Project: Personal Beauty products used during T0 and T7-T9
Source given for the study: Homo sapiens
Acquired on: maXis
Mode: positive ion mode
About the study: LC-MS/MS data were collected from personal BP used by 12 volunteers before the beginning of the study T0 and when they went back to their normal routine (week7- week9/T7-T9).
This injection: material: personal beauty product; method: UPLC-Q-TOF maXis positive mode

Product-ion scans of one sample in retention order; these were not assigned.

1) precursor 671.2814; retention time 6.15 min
[299.1064] 0.10
[305.0772] 0.13
[317.2454] 0.11
[337.0998] 0.12
[341.0901] 0.11
[446.6827] 0.10
[447.1829] 0.12
[449.1927] 1.00
[450.1982] 0.39
[451.2095] 0.12

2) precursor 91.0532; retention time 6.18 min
[79.0242] 0.13
[88.0229] 0.58
[91.0519] 1.00

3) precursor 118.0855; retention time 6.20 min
[107.5197] 0.21
[118.0855] 1.00

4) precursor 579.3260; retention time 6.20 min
[211.0267] 0.09
[312.9330] 0.11
[338.1116] 0.11
[339.2311] 0.09
[357.2368] 1.00
[358.2459] 0.25
[359.2388] 0.10
[440.8698] 0.10
[474.8095] 0.11
[540.5085] 0.10

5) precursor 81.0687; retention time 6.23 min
[81.0697] 1.00

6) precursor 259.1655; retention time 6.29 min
[145.1033] 0.20
[145.1224] 0.25
[163.0202] 0.36
[195.0055] 0.31
[201.1525] 0.30
[201.1717] 0.26
[219.1755] 0.40
[220.1745] 0.18
[257.1427] 0.26
[259.1650] 1.00

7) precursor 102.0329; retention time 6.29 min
[79.0164] 0.59
[84.9584] 0.17
[88.0235] 1.00
[97.0288] 0.25
[100.0300] 0.21

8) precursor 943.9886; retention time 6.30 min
[210.0775] 0.48
[245.0889] 0.45
[259.1646] 0.39
[371.1756] 0.47
[511.0718] 0.46
[563.2797] 0.53
[650.8370] 0.40
[745.1509] 0.41
[889.0050] 0.38
[943.9981] 1.00

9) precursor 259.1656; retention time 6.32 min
[144.1064] 0.27
[173.1380] 0.36
[201.1610] 0.31
[202.1632] 0.26
[203.0546] 0.15
[207.1373] 0.26
[241.1598] 0.30
[259.1687] 1.00

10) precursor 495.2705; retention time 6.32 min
[160.1319] 0.15
[198.8639] 0.17
[203.0971] 0.15
[245.0766] 1.00
[246.0803] 0.24
[247.2394] 0.15
[258.1735] 0.19
[302.1223] 0.18
[333.8735] 0.17
[340.0884] 0.16

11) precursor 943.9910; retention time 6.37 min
[246.0783] 0.40
[313.0882] 0.36
[363.0213] 0.38
[398.0508] 0.38
[477.0827] 0.36
[552.1539] 0.33
[637.3369] 0.33
[653.2902] 0.34
[895.9019] 0.34
[943.9810] 1.00

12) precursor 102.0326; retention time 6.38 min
[79.0179] 0.37
[84.9566] 0.21
[87.9958] 0.37
[88.0232] 0.52
[92.9517] 0.12
[97.0066] 0.18
[97.0278] 1.00
[98.0265] 0.32
[100.0328] 0.36

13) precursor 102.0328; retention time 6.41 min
[79.0189] 0.34
[88.0222] 1.00
[97.0267] 0.78
[100.0355] 0.40

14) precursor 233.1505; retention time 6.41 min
[107.0809] 0.28
[109.1044] 0.44
[121.0978] 0.34
[147.1049] 0.91
[149.0257] 0.43
[177.0126] 0.42
[207.0485] 0.42
[217.1524] 0.49
[217.1905] 0.38
[233.1533] 1.00

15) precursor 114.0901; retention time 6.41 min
[113.9604] 0.16
[114.0177] 0.24
[114.0900] 1.00
[114.1112] 0.23

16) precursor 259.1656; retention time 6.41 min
[97.9880] 0.27
[109.0961] 0.33
[119.0856] 0.41
[121.1000] 0.34
[148.0178] 0.31
[201.1609] 0.55
[219.1730] 1.00
[239.0987] 0.29
[241.1528] 0.35
[259.1677] 0.91

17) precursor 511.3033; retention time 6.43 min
[133.0828] 0.16
[227.1795] 0.17
[245.0769] 1.00
[246.0758] 0.35
[263.0840] 0.17
[265.1648] 0.23
[275.1568] 0.22
[287.1919] 0.17
[289.2192] 0.19
[374.0886] 0.19

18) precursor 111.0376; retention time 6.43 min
[79.0190] 0.88
[87.0028] 0.82
[99.0126] 1.00
[100.1171] 0.35
[100.1310] 0.22
[104.1391] 0.66

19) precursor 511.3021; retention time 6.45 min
[245.0791] 1.00
[246.0823] 0.16
[247.0396] 0.14
[265.2037] 0.09
[267.1758] 0.13
[288.1986] 0.14
[289.2152] 0.16
[409.4428] 0.09
[429.2925] 0.09
[509.3174] 0.14

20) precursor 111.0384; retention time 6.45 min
[86.9583] 0.42
[87.0028] 0.43
[87.0751] 0.29
[88.0238] 0.61
[97.0262] 0.54
[98.9291] 0.17
[99.0121] 1.00
[99.0340] 0.17

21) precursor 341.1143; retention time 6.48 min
[91.0524] 0.19
[129.0296] 0.14
[149.0283] 0.15
[203.0264] 0.12
[250.0546] 0.16
[268.0115] 0.17
[272.1477] 0.12
[319.0149] 0.24
[339.3448] 0.16
[341.1159] 1.00

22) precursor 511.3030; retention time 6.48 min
[245.0793] 1.00
[246.0858] 0.23
[271.1680] 0.17
[286.1873] 0.17
[291.1457] 0.19
[327.1657] 0.22
[360.0762] 0.18
[361.2315] 0.18
[387.0455] 0.17
[399.2571] 0.21

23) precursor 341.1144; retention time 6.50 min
[91.0581] 0.04
[163.1447] 0.04
[250.0601] 0.17
[251.0623] 0.11
[301.1379] 0.11
[301.1819] 0.03
[302.1535] 0.04
[303.1600] 0.04
[324.9327] 0.05
[341.1149] 1.00

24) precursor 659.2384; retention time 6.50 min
[250.0581] 0.17
[251.0599] 0.04
[288.8705] 0.02
[301.1418] 0.02
[314.2250] 0.03
[341.1145] 1.00
[341.1812] 0.02
[342.1181] 0.35
[343.1193] 0.07
[344.1259] 0.03

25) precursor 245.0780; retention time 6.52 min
[149.1471] 0.03
[183.1700] 0.03
[184.1830] 0.03
[203.1793] 0.03
[205.1250] 0.03
[227.1644] 0.03
[231.8567] 0.06
[233.0145] 0.03
[239.0711] 0.02
[245.0788] 1.00

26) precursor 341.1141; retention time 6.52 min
[154.9692] 0.12
[175.1476] 0.12
[225.0211] 0.10
[225.1612] 0.13
[227.1254] 0.11
[233.0145] 0.15
[250.0600] 0.26
[273.1816] 0.11
[301.1430] 0.12
[341.1130] 1.00

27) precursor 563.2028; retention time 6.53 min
[198.0098] 0.51
[209.0300] 0.69
[233.9167] 0.65
[283.2237] 0.53
[287.1228] 0.51
[287.1700] 0.53
[333.0639] 0.58
[341.1123] 1.00
[342.1070] 0.87
[507.4918] 0.70

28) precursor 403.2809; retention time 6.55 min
[179.1058] 0.17
[189.1290] 0.21
[267.0002] 0.17
[291.1625] 0.16
[297.0813] 0.18
[309.9124] 0.17
[367.2489] 0.16
[367.2870] 0.19
[387.1002] 0.18
[403.2815] 1.00

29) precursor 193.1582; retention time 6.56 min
[124.0915] 0.36
[130.0137] 0.42
[134.8846] 0.40
[159.0094] 0.42
[161.0515] 0.50
[162.0243] 0.72
[169.9484] 0.36
[170.0651] 0.67
[175.1510] 1.00
[193.1558] 0.47

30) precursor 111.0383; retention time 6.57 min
[79.0175] 1.00
[87.0046] 0.99
[91.0240] 0.86
[97.0262] 0.96
[98.0275] 0.95
[99.0105] 0.88
